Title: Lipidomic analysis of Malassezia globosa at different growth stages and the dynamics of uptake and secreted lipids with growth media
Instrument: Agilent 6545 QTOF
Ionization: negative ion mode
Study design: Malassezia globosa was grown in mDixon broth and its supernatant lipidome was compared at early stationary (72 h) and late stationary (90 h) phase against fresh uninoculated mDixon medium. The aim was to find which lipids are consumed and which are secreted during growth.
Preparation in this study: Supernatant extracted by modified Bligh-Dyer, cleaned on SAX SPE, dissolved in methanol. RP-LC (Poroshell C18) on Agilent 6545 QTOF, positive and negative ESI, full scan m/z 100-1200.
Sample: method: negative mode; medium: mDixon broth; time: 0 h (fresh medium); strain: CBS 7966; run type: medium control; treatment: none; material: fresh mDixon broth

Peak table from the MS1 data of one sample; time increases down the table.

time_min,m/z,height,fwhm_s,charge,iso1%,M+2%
5.90,838.527,1.2e3,5,1,60,-
5.91,749.471,2.7e3,6,1,57,-
5.91,454.280,1.0e3,4,-,-,-
5.92,793.497,2.5e3,6,-,-,-
5.92,425.264,1.2e3,4,-,-,-
5.92,376.263,1.0e3,4,-,-,-
5.92,139.007,9.8e2,3,-,-,-
5.92,428.303,1.8e3,3,1,31,-
5.93,427.305,1.3e3,2,-,-,-
5.93,384.294,9.9e2,3,-,-,-
5.93,366.284,9.8e2,3,-,-,-
5.94,469.280,1.2e3,3,-,-,-
5.94,408.275,1.1e3,5,-,-,-
5.94,107.025,1.1e3,2,-,-,-
5.96,354.303,1.6e3,2,-,-,-
5.97,119.025,1.1e3,3,-,-,-
5.98,105.017,1.4e3,2,-,-,-
5.98,249.021,1.3e3,3,-,-,-
5.99,155.874,1.0e3,3,-,-,-
6.01,177.017,9.8e2,12,-,-,-
6.02,231.013,1.1e3,2,-,-,-
6.02,157.015,2.5e3,6,-,-,-
6.03,513.307,1.2e3,4,-,-,-
6.04,130.996,2.6e3,20,-,-,-
6.04,841.556,1.3e3,3,1,49,-
6.06,247.027,1.0e3,4,-,-,-
6.07,557.334,1.3e3,4,1,39,-
6.07,113.003,1.0e3,6,-,-,-
6.07,797.530,2.1e3,3,1,51,-
6.07,167.836,1.2e3,4,-,-,-
6.08,255.234,1.3e3,3,-,-,-
6.12,113.001,1.3e3,3,-,-,-
6.14,186.007,1.1e3,7,-,-,-
6.14,982.990,2.4e3,6,1,20,-
6.14,174.007,1.9e3,4,-,-,-
6.15,105.017,1.4e3,1,-,-,-
6.16,202.019,2.8e3,25,-,-,-
6.17,168.836,2.2e3,7,-,-,-
6.17,233.009,1.4e3,5,-,-,-
6.18,175.003,1.7e3,6,-,-,-
6.18,146.012,1.2e3,2,-,-,-
6.18,201.023,1.3e3,2,-,-,-
6.18,176.020,1.0e3,3,-,-,-
6.19,105.017,1.6e3,6,-,-,-
6.20,417.324,1.3e3,4,-,-,-
6.21,457.243,1.9e3,5,1,25,-
6.21,421.228,1.1e3,3,-,-,-
6.22,109.041,1.8e3,4,-,-,-
6.22,312.173,1.2e3,3,-,-,-
6.22,337.207,1.1e3,3,-,-,-
6.22,165.041,9.8e2,6,-,-,-
6.22,413.235,2.9e3,4,1,29,-
6.22,326.188,1.7e3,3,-,-,-
6.22,409.279,1.7e3,4,-,-,-
6.22,297.154,1.3e3,2,-,-,-
6.22,395.263,9.7e2,4,-,-,-
6.22,321.209,9.6e2,6,-,-,-
6.23,293.178,2.5e3,3,1,22,-
6.23,223.029,1.3e3,4,-,-,-
6.23,412.238,1.5e3,5,-,-,-
6.23,423.296,1.1e3,3,1,43,-
6.23,254.238,1.0e3,2,-,-,-
6.24,265.148,1.3e3,3,-,-,-
6.24,239.061,1.5e3,5,-,-,-
6.24,456.246,1.4e3,5,-,-,-
6.25,104.021,1.0e3,5,-,-,-
6.27,300.265,1.1e3,3,-,-,-
6.28,220.027,9.8e2,2,-,-,-
6.29,174.024,1.4e3,8,-,-,-
6.30,248.025,1.5e3,3,-,-,-
6.32,303.234,2.5e3,4,1,29,-
6.33,175.021,1.4e3,9,-,-,-
6.33,779.549,1.1e3,4,-,-,-
6.34,245.029,1.0e3,7,-,-,-
6.34,112.007,9.6e2,3,-,-,-
6.34,380.319,1.3e3,4,-,-,-
6.34,206.016,9.9e2,4,-,-,-
6.34,230.015,9.8e2,5,-,-,-
6.35,201.022,1.7e3,9,-,-,-
6.35,297.244,1.6e3,4,-,-,-
6.36,175.003,2.0e3,9,-,-,-
6.36,129.021,1.3e3,3,-,-,-
6.37,187.003,1.5e3,5,-,-,-
6.37,232.013,1.1e3,18,-,-,-
6.38,113.003,1.4e3,8,-,-,-
6.38,247.025,1.1e3,10,-,-,-
6.38,982.990,2.3e3,9,1,29,-
6.38,246.027,1.4e3,7,-,-,-
6.39,174.007,2.0e3,7,-,-,-
6.39,428.319,1.4e3,3,-,-,-
6.39,167.837,1.2e3,2,-,-,-
6.40,173.011,9.6e2,4,-,-,-
6.42,130.041,1.3e3,1,-,-,-
6.42,223.029,1.5e3,6,-,-,-
6.43,340.205,1.5e3,3,-,-,-
6.43,353.271,1.2e3,3,-,-,-
6.43,421.228,1.3e3,4,-,-,-
6.44,132.923,1.0e3,5,-,-,-
6.44,409.280,2.2e3,2,-,-,-
6.44,239.060,1.8e3,4,1,16,24
6.44,423.296,1.5e3,2,-,-,-
6.45,429.268,1.1e3,5,-,-,-
6.45,284.268,9.7e2,3,-,-,-
6.45,293.179,1.8e3,5,-,-,-
6.45,417.323,1.0e3,4,-,-,-
6.49,463.252,1.2e3,3,1,46,-
6.49,105.017,1.6e3,10,-,-,-
6.50,146.012,1.2e3,2,-,-,-
6.51,175.021,1.7e3,8,-,-,-
6.51,129.021,1.5e3,8,-,-,-
6.52,130.000,2.4e3,6,-,-,-
6.52,354.303,2.2e3,4,1,26,-
6.53,157.015,2.6e3,9,-,-,-
6.53,176.020,1.2e3,7,-,-,-
6.53,515.323,1.1e3,9,-,-,-
6.53,234.026,1.0e3,7,-,-,-
6.54,702.535,1.1e3,3,-,-,-
6.54,246.027,1.1e3,9,-,-,-
6.55,249.021,1.7e3,9,-,-,-
6.55,175.003,2.6e3,6,-,-,-
6.55,186.007,1.4e3,5,-,-,-
6.55,220.027,1.2e3,5,-,-,-
6.56,103.001,1.5e3,2,-,-,-
6.57,187.003,2.1e3,2,-,-,-
6.57,156.014,1.1e3,5,-,-,-
6.57,487.311,2.0e3,9,-,-,-
6.59,982.990,2.0e3,10,-,-,-
6.59,230.014,9.7e2,5,-,-,-
6.60,168.836,1.6e3,4,-,-,-
6.61,233.009,1.7e3,9,-,-,-
6.62,781.564,1.4e3,3,1,68,-
6.64,253.218,1.8e3,5,-,-,-
6.64,429.269,1.2e3,7,1,36,-
6.65,109.041,1.6e3,7,-,-,-
6.65,313.080,9.7e2,5,-,-,-
6.65,381.232,2.5e3,1,-,-,-
6.65,132.015,1.9e3,9,-,-,-
6.65,466.249,1.7e3,3,-,-,-
6.65,489.279,1.7e3,5,-,-,-
6.65,456.262,9.9e2,3,-,-,-
6.66,482.261,2.8e3,3,-,-,-
6.66,673.489,2.7e3,2,1,51,35
6.66,347.222,2.4e3,3,-,-,-
6.66,309.174,2.1e3,3,-,-,-
6.66,413.252,2.1e3,3,-,-,-
6.66,822.591,2.0e3,3,1,76,-
6.66,467.246,2.0e3,4,1,34,-
6.66,672.489,1.5e3,3,-,-,-
6.66,367.249,1.5e3,3,-,-,-
6.66,379.159,1.4e3,3,-,-,-
6.66,415.269,1.4e3,3,-,-,-
6.66,165.041,1.4e3,5,-,-,-
6.66,717.494,1.3e3,2,-,-,-
6.66,365.234,1.3e3,2,-,-,-
6.66,412.254,1.2e3,3,-,-,-
6.66,454.250,1.2e3,4,-,-,-
6.66,459.296,1.0e3,3,-,-,-
6.66,366.252,1.0e3,3,-,-,-
6.66,765.568,1.0e3,3,-,-,-
6.67,437.257,2.7e3,3,-,-,-
6.67,297.154,2.5e3,3,-,-,-
6.67,223.029,2.5e3,5,-,-,-
6.67,410.242,2.2e3,3,-,-,-
6.67,381.247,2.1e3,3,1,33,-
6.67,645.475,2.0e3,2,1,31,38
6.67,631.476,1.8e3,2,1,43,-
6.67,303.201,1.8e3,3,-,-,-
6.67,473.285,1.8e3,4,-,-,-
6.67,321.212,1.5e3,3,-,-,-
6.67,481.264,1.5e3,4,-,-,-
6.67,191.015,1.4e3,5,-,-,-
6.67,132.923,1.3e3,6,-,-,-
6.67,425.259,1.2e3,2,-,-,-
6.67,239.096,1.1e3,2,-,-,-
6.67,865.714,1.1e3,2,-,-,-
6.67,716.498,1.1e3,3,-,-,-
6.67,469.284,1.0e3,2,-,-,-
6.67,581.457,9.8e2,3,-,-,-
6.67,644.478,9.8e2,2,-,-,-
6.67,397.241,2.7e3,2,1,19,-
6.67,437.311,2.7e3,4,1,36,-
6.67,115.920,2.1e3,4,-,-,-
6.67,353.202,1.9e3,2,-,-,-
6.67,275.169,1.7e3,3,-,-,-
6.67,455.247,1.5e3,4,-,-,-
6.67,443.350,9.9e2,3,-,-,-
6.68,313.219,1.4e3,5,-,-,-
6.68,239.060,2.9e3,5,1,26,-
6.68,139.007,1.9e3,4,-,-,-
6.68,451.294,1.3e3,4,-,-,-
6.68,299.028,1.2e3,3,-,-,-
6.69,417.323,2.3e3,5,1,25,-
6.69,957.585,1.5e3,2,-,-,-
6.70,341.271,2.9e3,3,1,24,-
6.71,105.017,2.3e3,7,-,-,-
6.74,143.901,1.7e3,9,-,-,-
6.74,869.532,1.4e3,3,1,38,-
6.74,116.025,1.2e3,4,-,-,-
6.74,159.023,1.0e3,10,-,-,-
6.75,104.021,1.1e3,7,-,-,-
6.76,174.828,1.5e3,7,-,-,-
6.76,136.862,1.5e3,4,-,-,-
6.76,262.038,1.0e3,1,-,-,-
6.76,232.013,1.4e3,2,-,-,-
6.78,233.010,1.3e3,5,-,-,-
6.79,182.988,1.8e3,11,-,-,-
6.79,218.929,1.2e3,10,-,-,-
6.81,488.314,1.5e3,12,-,-,-
6.82,438.254,1.1e3,5,-,-,-
6.83,231.011,1.1e3,9,-,-,-
6.83,482.260,1.0e3,4,-,-,-
6.85,829.536,1.1e3,3,-,-,-
6.85,327.292,1.0e3,2,-,-,-
6.85,206.016,1.0e3,8,-,-,-
6.86,139.007,1.1e3,5,-,-,-
6.88,313.219,1.6e3,4,-,-,-
6.89,313.222,1.5e3,3,-,-,-
6.89,514.325,1.3e3,10,-,-,-
6.89,107.025,1.3e3,7,-,-,-
6.89,785.509,1.2e3,3,-,-,-
6.90,186.007,1.3e3,10,-,-,-
6.90,187.004,1.3e3,14,-,-,-
6.91,125.899,1.6e3,4,-,-,-
6.91,335.014,1.0e3,5,-,-,-
6.92,426.255,1.1e3,4,-,-,-
6.93,471.258,1.2e3,4,-,-,-
6.93,455.246,1.2e3,4,-,-,-
6.94,293.180,1.3e3,13,-,-,-
6.94,427.252,1.2e3,3,-,-,-
6.94,109.041,1.6e3,3,-,-,-
6.94,149.004,9.6e2,6,-,-,-
6.95,470.260,1.1e3,4,-,-,-
6.95,234.026,9.9e2,3,-,-,-
6.97,248.025,1.9e3,4,-,-,-
6.98,245.030,9.6e2,8,-,-,-
6.98,515.323,2.1e3,21,-,-,-
7.00,329.250,2.0e3,3,-,-,-
7.01,439.251,1.1e3,3,-,-,-
7.02,483.259,9.8e2,3,-,-,-
7.02,482.261,9.7e2,4,-,-,-
7.03,129.021,1.5e3,6,-,-,-
7.06,128.999,1.0e3,3,-,-,-
7.08,220.029,1.3e3,3,-,-,-
7.09,247.024,1.7e3,8,-,-,-
7.10,247.061,9.8e2,5,-,-,-
7.11,219.029,1.4e3,6,-,-,-
7.11,104.997,1.2e3,3,-,-,-
7.12,232.013,2.0e3,12,-,-,-
7.12,175.021,1.7e3,10,-,-,-
7.13,174.024,1.3e3,6,-,-,-
7.14,305.249,2.2e3,3,-,-,-
7.14,724.516,1.6e3,3,1,59,-
7.14,234.026,1.4e3,2,-,-,-
7.15,174.828,9.9e2,4,-,-,-
7.15,284.269,1.0e3,6,-,-,-
7.15,173.028,1.0e3,2,-,-,-
7.16,174.007,2.3e3,21,-,-,-
7.16,385.298,2.2e3,3,-,-,-
7.17,112.007,1.2e3,8,-,-,-
7.18,386.300,1.2e3,2,-,-,-
7.18,105.017,2.3e3,1,-,-,-
7.18,249.021,1.5e3,15,-,-,-
7.19,113.003,1.5e3,11,-,-,-
7.19,187.004,2.0e3,15,-,-,-
7.19,246.027,1.3e3,29,-,-,-
7.20,235.023,1.1e3,2,-,-,-
7.21,230.014,1.2e3,3,-,-,-
7.21,130.000,2.7e3,6,-,-,-
7.21,176.021,1.2e3,1,-,-,-
7.22,173.010,1.3e3,2,-,-,-
7.22,156.014,1.2e3,8,-,-,-
7.22,486.313,2.2e3,13,-,-,-
7.22,649.455,1.6e3,3,-,-,-
7.22,221.024,9.8e2,5,-,-,-
7.22,245.029,9.7e2,3,-,-,-
7.23,186.007,1.8e3,4,-,-,-
7.23,231.012,9.8e2,6,-,-,-
7.24,561.403,2.0e3,3,1,51,-
7.24,146.012,1.4e3,3,-,-,-
7.25,488.313,1.9e3,13,1,28,-
7.25,605.430,1.4e3,3,-,-,-
7.25,517.376,2.5e3,3,1,29,-
7.25,233.009,1.9e3,6,-,-,-
7.25,161.005,1.1e3,4,-,-,-
7.25,233.029,1.0e3,4,-,-,-
7.26,531.318,1.0e3,5,-,-,-
7.26,982.990,2.7e3,16,-,-,-
7.26,132.013,1.4e3,6,-,-,-
7.27,201.022,1.6e3,3,-,-,-
7.27,247.025,1.2e3,6,-,-,-
7.30,416.328,1.2e3,1,-,-,-
7.30,165.041,1.9e3,2,-,-,-
7.30,430.334,1.5e3,3,-,-,-
7.30,457.302,1.2e3,2,-,-,-
7.31,115.920,2.4e3,3,-,-,-
7.31,281.250,2.1e3,8,-,-,-
7.31,489.279,1.5e3,5,-,-,-
7.31,533.457,1.3e3,4,-,-,-
7.31,712.553,1.2e3,3,-,-,-
7.32,395.263,2.5e3,4,1,28,-
7.32,303.201,1.9e3,3,-,-,-
7.32,481.335,1.6e3,5,-,-,-
7.32,368.318,1.5e3,3,-,-,-
7.32,219.028,1.3e3,3,-,-,-
7.32,342.252,1.0e3,3,-,-,-
7.32,469.286,1.0e3,3,-,-,-
7.32,442.249,2.5e3,3,-,-,-
7.32,451.293,2.0e3,6,1,44,-
7.32,459.296,1.9e3,3,1,36,-
7.32,321.212,1.9e3,3,-,-,-
7.32,340.235,1.9e3,2,-,-,-
7.32,129.020,1.8e3,2,-,-,-
7.32,441.254,1.7e3,2,-,-,-
7.32,104.021,1.6e3,4,-,-,-
7.32,1198.930,1.5e3,2,-,-,-
7.32,190.019,1.5e3,4,-,-,-
7.32,473.310,1.5e3,4,-,-,-
7.32,837.721,1.4e3,3,1,56,-
7.32,174.024,1.3e3,1,-,-,-
7.32,639.501,1.3e3,3,-,-,-
7.32,461.310,1.1e3,4,-,-,-
7.32,368.247,1.1e3,3,-,-,-
7.32,482.242,1.0e3,3,-,-,-
7.32,427.254,1.0e3,3,-,-,-
7.32,439.344,1.0e3,5,-,-,-
7.32,456.302,1.0e3,4,-,-,-
7.32,385.192,9.9e2,2,-,-,-
7.32,674.502,9.6e2,3,-,-,-
7.33,429.249,2.8e3,2,-,-,-
7.33,353.201,2.8e3,2,-,-,-
7.33,1199.928,2.4e3,2,1,57,-
7.33,430.250,2.3e3,4,-,-,-
7.33,385.243,2.2e3,2,-,-,-
7.33,693.475,2.1e3,2,-,-,-
7.33,428.251,2.1e3,2,-,-,-
7.33,425.259,2.0e3,3,-,-,-
7.33,130.000,2.0e3,2,-,-,-
7.33,275.169,1.9e3,4,-,-,-
7.33,327.236,1.9e3,3,-,-,-
7.33,667.535,1.9e3,3,1,44,-
7.33,443.300,1.9e3,3,-,-,-
7.33,147.009,1.9e3,3,-,-,-
7.33,430.267,1.9e3,2,-,-,-
7.33,204.018,1.9e3,3,-,-,-
7.33,372.245,1.8e3,2,-,-,-
7.33,465.306,1.7e3,2,-,-,-
7.33,582.482,1.5e3,3,-,-,-
7.33,623.492,1.5e3,3,-,-,-
7.33,397.228,1.4e3,3,-,-,-
7.33,435.294,1.3e3,4,-,-,-
7.33,343.248,1.3e3,3,-,-,-
7.33,361.238,1.3e3,2,-,-,-
7.33,452.329,1.2e3,4,-,-,-
7.33,1226.939,1.2e3,2,-,-,-
7.33,449.309,1.2e3,4,-,-,-
7.33,432.265,1.2e3,3,-,-,-
7.33,652.486,1.1e3,2,-,-,-
7.33,836.714,1.1e3,2,-,-,-
7.33,681.530,1.1e3,3,-,-,-
7.33,513.315,1.0e3,2,-,-,-
7.33,189.022,9.6e2,3,-,-,-
7.34,431.247,2.9e3,3,-,-,-
7.34,301.239,2.6e3,4,1,30,-
7.34,457.299,2.4e3,3,-,-,-
7.34,431.263,2.3e3,3,-,-,-
7.34,117.000,2.2e3,2,-,-,-
7.34,429.267,2.1e3,3,-,-,-
7.34,355.159,1.9e3,3,-,-,-
7.34,103.001,1.7e3,3,-,-,-
7.34,665.462,1.7e3,3,1,47,-
7.34,400.238,1.7e3,3,-,-,-
7.34,239.096,1.7e3,3,-,-,-
7.34,1227.944,1.6e3,2,-,-,-
7.34,369.245,1.5e3,3,1,37,-
7.34,653.485,1.3e3,2,-,-,-
7.34,146.012,1.2e3,3,-,-,-
7.34,863.718,1.1e3,2,1,61,-
7.34,460.259,1.1e3,4,-,-,-
7.34,664.467,1.1e3,2,-,-,-
7.34,653.496,1.1e3,2,-,-,-
7.34,357.229,1.1e3,2,-,-,-
7.34,426.261,1.0e3,2,-,-,-
7.34,191.016,1.8e3,3,-,-,-
7.34,456.264,1.5e3,3,-,-,-
7.34,667.502,1.4e3,3,-,-,-
7.34,473.284,1.3e3,4,-,-,-
7.34,628.488,1.2e3,3,-,-,-
7.34,692.479,1.2e3,2,-,-,-
7.34,410.329,1.1e3,4,-,-,-
7.34,463.327,1.1e3,4,-,-,-
7.34,421.279,1.1e3,4,-,-,-
7.34,353.217,1.1e3,3,-,-,-
7.34,455.266,9.9e2,2,-,-,-
7.34,405.268,9.8e2,4,-,-,-
7.35,355.287,2.4e3,3,-,-,-
7.35,313.218,1.4e3,6,-,-,-
7.35,341.200,1.5e3,3,-,-,-
7.36,331.265,2.1e3,3,-,-,-
7.36,313.079,1.9e3,4,-,-,-
7.37,417.323,2.8e3,3,1,31,-
